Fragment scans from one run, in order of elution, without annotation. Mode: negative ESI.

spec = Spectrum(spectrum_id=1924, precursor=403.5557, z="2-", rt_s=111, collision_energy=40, x=np.array([61.749,78.958,99.925,122.982,134.046,140.019,175.520,220.363,220.390,261.891,267.232,400.676]), rel_int=np.array([16,100,21,17,39,16,17,42,51,22,75,18]))

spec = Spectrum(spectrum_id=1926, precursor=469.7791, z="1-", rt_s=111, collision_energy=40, x=np.array([101.627,107.767,149.665,181.762,186.503,192.286,194.139,215.088,221.230,273.354]), rel_int=np.array([21,19,26,20,22,24,20,20,100,20]))

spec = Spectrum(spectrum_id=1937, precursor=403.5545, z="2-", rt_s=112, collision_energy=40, x=np.array([65.865,78.958,85.414,87.143,93.126,97.421,106.328,113.075,115.897,118.881,130.102,134.046,144.258,199.849,206.776,219.955,219.982,243.880,249.406,256.146,267.233,285.683,322.398,373.991,527.760,739.274]), rel_int=np.array([14,100,19,15,15,14,14,13,18,14,14,34,16,19,15,28,75,20,18,18,63,18,17,17,17,17]))

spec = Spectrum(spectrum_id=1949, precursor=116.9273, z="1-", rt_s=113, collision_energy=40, x=np.array([99.925,100.925,116.928]), rel_int=np.array([17,2,100]))

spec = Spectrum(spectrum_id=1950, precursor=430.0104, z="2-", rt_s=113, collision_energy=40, x=np.array([67.246,78.958,107.158,119.718,136.024,172.915,220.317,220.343,223.859,447.034]), rel_int=np.array([8,100,7,7,8,8,19,21,7,8]))

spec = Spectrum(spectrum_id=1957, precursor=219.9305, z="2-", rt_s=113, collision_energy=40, x=np.array([87.924,99.925,100.925,101.923,103.862,103.919,129.866,130.874,161.856,162.891,167.149,167.640,184.876,201.834,203.327,208.148,222.477,222.502]), rel_int=np.array([24,15,8,16,9,33,100,16,72,9,10,9,25,15,9,10,15,18]))

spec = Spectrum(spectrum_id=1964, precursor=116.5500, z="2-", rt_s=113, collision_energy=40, x=np.array([99.925]), rel_int=np.array([100]))

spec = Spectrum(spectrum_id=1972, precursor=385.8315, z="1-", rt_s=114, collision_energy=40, x=np.array([99.925,155.953,220.196,261.889,299.363]), rel_int=np.array([24,15,100,17,15]))

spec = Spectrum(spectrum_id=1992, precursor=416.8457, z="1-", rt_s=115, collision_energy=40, x=np.array([65.093,74.913,99.925,107.884,118.026,118.942,121.942,202.932,220.191,252.195,260.819,306.240,409.035]), rel_int=np.array([18,25,67,23,19,26,23,22,100,25,24,23,22]))

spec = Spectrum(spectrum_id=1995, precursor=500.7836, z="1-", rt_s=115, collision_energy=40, x=np.array([58.030,102.948,144.842,183.891,218.238,265.944,297.207,352.854]), rel_int=np.array([8,10,9,8,100,10,10,23]))

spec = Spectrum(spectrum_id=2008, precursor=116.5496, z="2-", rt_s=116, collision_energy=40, x=np.array([99.925]), rel_int=np.array([100]))

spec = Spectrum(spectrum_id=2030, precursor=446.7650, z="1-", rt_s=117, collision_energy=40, x=np.array([60.453,68.469,68.509,69.575,94.798,99.925,136.815,152.800,157.800,169.314,218.576,218.619]), rel_int=np.array([50,44,56,48,53,79,40,51,50,48,47,100]))

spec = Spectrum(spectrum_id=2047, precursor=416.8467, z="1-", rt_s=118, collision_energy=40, x=np.array([58.085,99.925,219.966,223.271,244.284,268.004,361.924]), rel_int=np.array([15,49,100,20,18,17,19]))

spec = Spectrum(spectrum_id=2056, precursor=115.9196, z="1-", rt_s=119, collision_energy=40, x=np.array([99.925,115.920]), rel_int=np.array([100,73]))

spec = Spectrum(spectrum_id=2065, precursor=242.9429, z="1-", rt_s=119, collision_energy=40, x=np.array([66.986,68.995,112.984,118.965,122.893,130.942,143.846,146.960,174.955,176.023,206.824,219.759]), rel_int=np.array([6,6,13,17,7,7,7,85,100,6,8,31]))

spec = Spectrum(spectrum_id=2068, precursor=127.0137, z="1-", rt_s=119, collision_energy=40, x=np.array([83.049,86.023,99.007,127.014]), rel_int=np.array([5,10,4,100]))

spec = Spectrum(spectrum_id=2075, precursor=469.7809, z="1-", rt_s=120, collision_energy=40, x=np.array([51.599,56.755,57.483,80.596,88.638,101.795,191.432,221.170]), rel_int=np.array([24,19,18,20,21,24,19,100]))

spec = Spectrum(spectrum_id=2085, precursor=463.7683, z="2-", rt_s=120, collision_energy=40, x=np.array([64.538,119.850,166.741,204.691,220.166,222.935,267.234,283.800,293.873,303.457,926.027]), rel_int=np.array([15,15,18,16,100,18,60,22,16,17,18]))

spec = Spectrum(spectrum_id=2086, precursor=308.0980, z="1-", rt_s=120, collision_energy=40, x=np.array([75.889,87.007,87.924,103.919,123.946,161.869,163.888,173.870,175.849,177.865,181.897,183.912,189.865,193.860,194.195,195.875,217.860,220.126,220.151,223.872,243.879,249.811,261.891,262.856,262.888,263.867,267.839]), rel_int=np.array([8,13,52,100,9,15,8,24,24,12,25,17,21,45,8,18,33,26,19,10,44,23,67,10,9,22,9]))

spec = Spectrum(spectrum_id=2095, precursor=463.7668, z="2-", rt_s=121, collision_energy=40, x=np.array([65.275,87.235,221.817,267.233,503.324,600.553]), rel_int=np.array([33,25,100,66,27,27]))

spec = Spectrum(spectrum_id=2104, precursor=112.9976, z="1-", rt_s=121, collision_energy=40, x=np.array([68.995]), rel_int=np.array([100]))

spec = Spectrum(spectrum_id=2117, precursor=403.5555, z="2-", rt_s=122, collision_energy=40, x=np.array([57.104,66.739,78.958,79.032,82.100,134.046,158.747,160.143,175.383,202.806,209.291,219.848,219.874,267.200,267.233,281.421,289.883,644.295]), rel_int=np.array([15,15,100,18,14,35,16,19,14,13,17,68,35,19,88,17,22,16]))

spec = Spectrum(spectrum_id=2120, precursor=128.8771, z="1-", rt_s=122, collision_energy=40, x=np.array([57.033,61.987,68.997,70.049,70.977,85.028,99.056,99.925,105.022,113.926,128.877]), rel_int=np.array([39,88,59,34,33,77,34,100,39,36,73]))

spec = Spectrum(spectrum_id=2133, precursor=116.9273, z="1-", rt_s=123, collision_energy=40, x=np.array([99.925,100.925,116.928]), rel_int=np.array([17,1,100]))

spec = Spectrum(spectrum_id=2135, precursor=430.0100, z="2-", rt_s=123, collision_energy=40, x=np.array([78.958,155.259,221.698,221.723,228.339,232.283,420.684,489.540,781.088]), rel_int=np.array([100,8,15,13,7,8,7,8,8]))

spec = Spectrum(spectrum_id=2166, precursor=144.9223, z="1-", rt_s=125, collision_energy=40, x=np.array([99.924,100.932,115.919,116.919]), rel_int=np.array([12,7,100,7]))

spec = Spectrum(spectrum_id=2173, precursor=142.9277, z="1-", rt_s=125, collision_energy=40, x=np.array([72.802,73.214,75.007,83.232,113.926]), rel_int=np.array([33,27,100,35,40]))

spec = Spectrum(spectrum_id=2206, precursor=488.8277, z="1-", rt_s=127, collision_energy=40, x=np.array([83.896,102.947,106.927,134.047,136.096,146.938,147.123,218.267,352.855]), rel_int=np.array([37,48,38,49,39,42,35,54,100]))

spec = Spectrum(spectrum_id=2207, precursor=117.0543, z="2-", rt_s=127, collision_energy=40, x=np.array([99.925,100.925,218.927]), rel_int=np.array([100,9,5]))

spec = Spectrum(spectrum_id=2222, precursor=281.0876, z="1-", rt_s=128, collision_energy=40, x=np.array([51.922,103.919,114.933,115.919,120.857,130.888,134.893,164.930,174.877,218.868,263.832]), rel_int=np.array([41,100,43,58,45,68,64,51,41,83,51]))

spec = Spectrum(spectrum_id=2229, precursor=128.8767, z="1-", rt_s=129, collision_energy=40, x=np.array([61.987,65.049,68.997,84.984,85.028,92.102,92.888,99.924,128.877]), rel_int=np.array([48,34,100,30,90,31,30,79,89]))

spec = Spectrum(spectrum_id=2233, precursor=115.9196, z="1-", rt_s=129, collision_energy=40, x=np.array([99.925,115.920]), rel_int=np.array([100,92]))

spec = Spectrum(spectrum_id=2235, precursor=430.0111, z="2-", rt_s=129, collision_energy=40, x=np.array([62.426,68.200,69.033,78.958,101.720,112.519,184.195,220.983,221.009,237.420,299.786,314.276,367.051,391.729,412.309,452.307,455.621]), rel_int=np.array([7,8,8,100,8,8,10,28,14,9,8,8,10,10,9,9,10]))

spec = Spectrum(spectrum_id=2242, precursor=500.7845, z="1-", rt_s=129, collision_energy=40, x=np.array([218.183,218.224,224.807,224.830,236.012]), rel_int=np.array([51,100,43,39,37]))

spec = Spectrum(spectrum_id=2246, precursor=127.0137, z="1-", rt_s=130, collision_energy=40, x=np.array([58.029,71.012,82.029,82.997,83.013,85.028,86.024,99.007,100.039,127.013]), rel_int=np.array([4,4,5,4,4,5,10,7,5,100]))

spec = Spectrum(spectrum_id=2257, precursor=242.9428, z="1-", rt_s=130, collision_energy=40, x=np.array([114.934,118.965,122.894,128.937,146.960,174.955,203.047,221.027]), rel_int=np.array([5,17,9,6,74,100,5,20]))

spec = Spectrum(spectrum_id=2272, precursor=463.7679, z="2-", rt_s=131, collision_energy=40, x=np.array([69.249,80.010,87.950,104.400,115.574,165.956,198.242,218.430,218.483,221.158,224.821,239.901,267.233,283.801,298.603,403.158]), rel_int=np.array([26,29,29,29,30,27,32,33,61,33,60,31,100,38,33,29]))

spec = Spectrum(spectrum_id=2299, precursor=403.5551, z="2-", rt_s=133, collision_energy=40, x=np.array([57.958,78.953,78.958,84.328,85.447,88.681,93.541,94.470,100.868,121.159,125.250,134.046,152.995,154.144,161.160,221.576,261.890,267.232,527.578,563.017,740.428]), rel_int=np.array([14,15,100,15,13,13,15,12,16,13,16,28,17,15,14,56,18,71,16,17,16]))

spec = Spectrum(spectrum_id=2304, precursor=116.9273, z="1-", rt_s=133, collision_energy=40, x=np.array([99.925,100.925,116.928]), rel_int=np.array([17,2,100]))

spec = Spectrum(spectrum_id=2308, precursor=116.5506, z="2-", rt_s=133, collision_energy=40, x=np.array([99.925]), rel_int=np.array([100]))

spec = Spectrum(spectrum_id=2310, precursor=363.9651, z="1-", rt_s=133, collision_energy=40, x=np.array([78.958,99.925,122.163,218.276,227.202,308.078]), rel_int=np.array([16,22,9,100,21,10]))

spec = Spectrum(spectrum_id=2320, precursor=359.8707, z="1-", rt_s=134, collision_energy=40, x=np.array([98.063,103.919,128.126,291.885]), rel_int=np.array([71,79,63,100]))

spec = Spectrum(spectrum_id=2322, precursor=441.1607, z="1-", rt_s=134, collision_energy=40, x=np.array([59.373,82.833,219.738,219.764,305.483,404.406]), rel_int=np.array([21,29,62,100,25,27]))

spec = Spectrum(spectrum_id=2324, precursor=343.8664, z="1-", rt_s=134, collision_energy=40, x=np.array([67.719,68.963,103.919,119.344,221.581,229.876]), rel_int=np.array([22,19,26,24,100,29]))

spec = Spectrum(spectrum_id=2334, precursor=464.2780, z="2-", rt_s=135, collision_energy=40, x=np.array([116.606,172.890,193.871,219.030,219.055,267.233,283.801,303.451,464.278,547.266,817.869]), rel_int=np.array([17,15,16,35,100,60,27,17,48,16,16]))

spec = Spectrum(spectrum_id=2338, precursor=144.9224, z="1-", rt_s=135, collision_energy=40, x=np.array([99.924,100.932,115.919,116.919,116.928]), rel_int=np.array([11,11,100,7,4]))

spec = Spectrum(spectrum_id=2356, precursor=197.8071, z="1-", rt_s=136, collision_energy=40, x=np.array([61.987,87.924,98.955,103.919,108.934,114.950,122.893,123.901,141.911,142.945,160.841,162.838,169.906,170.940,197.807]), rel_int=np.array([5,7,5,54,3,6,29,13,12,7,38,100,11,4,75]))

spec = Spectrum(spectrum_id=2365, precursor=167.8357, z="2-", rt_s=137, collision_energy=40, x=np.array([55.018,60.419,62.155,64.933,83.023,96.044,109.880,124.039,124.884,126.019,132.867,167.835,205.601,219.460,219.487,254.457,267.818]), rel_int=np.array([7,7,5,5,7,15,5,6,6,20,100,24,6,24,26,6,7]))

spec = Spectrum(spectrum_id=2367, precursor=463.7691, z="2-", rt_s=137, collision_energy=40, x=np.array([93.076,151.023,184.908,213.302,218.439,218.480,218.496,224.807,224.829,248.657,267.233,283.800,458.477,790.622]), rel_int=np.array([26,28,26,23,49,42,31,25,34,27,100,40,35,28]))

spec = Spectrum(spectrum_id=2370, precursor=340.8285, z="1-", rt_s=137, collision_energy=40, x=np.array([70.844,77.712,90.933,102.947,221.580,228.103]), rel_int=np.array([20,23,21,37,100,21]))

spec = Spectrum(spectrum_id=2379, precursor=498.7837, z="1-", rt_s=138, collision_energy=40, x=np.array([137.876,218.173,218.217,218.227,218.265,224.801,224.824,251.044]), rel_int=np.array([56,78,100,97,78,61,93,70]))

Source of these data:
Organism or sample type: Edwardsiella tarda
MS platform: Agilent 6470A
Preparation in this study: Cells grown in M9 with or without Arg for 5 h, quenched in cold methanol, extracted with methanol, dried, redissolved in 80% methanol; Vanquish UHPLC with C18 column, Orbitrap MS, Compound Discoverer.
Sample: time: 5 h; material: Bacterial cells; medium: M9 minimal medium; strain: ATCC 15947; treatment: exogenous L-arginine
Project: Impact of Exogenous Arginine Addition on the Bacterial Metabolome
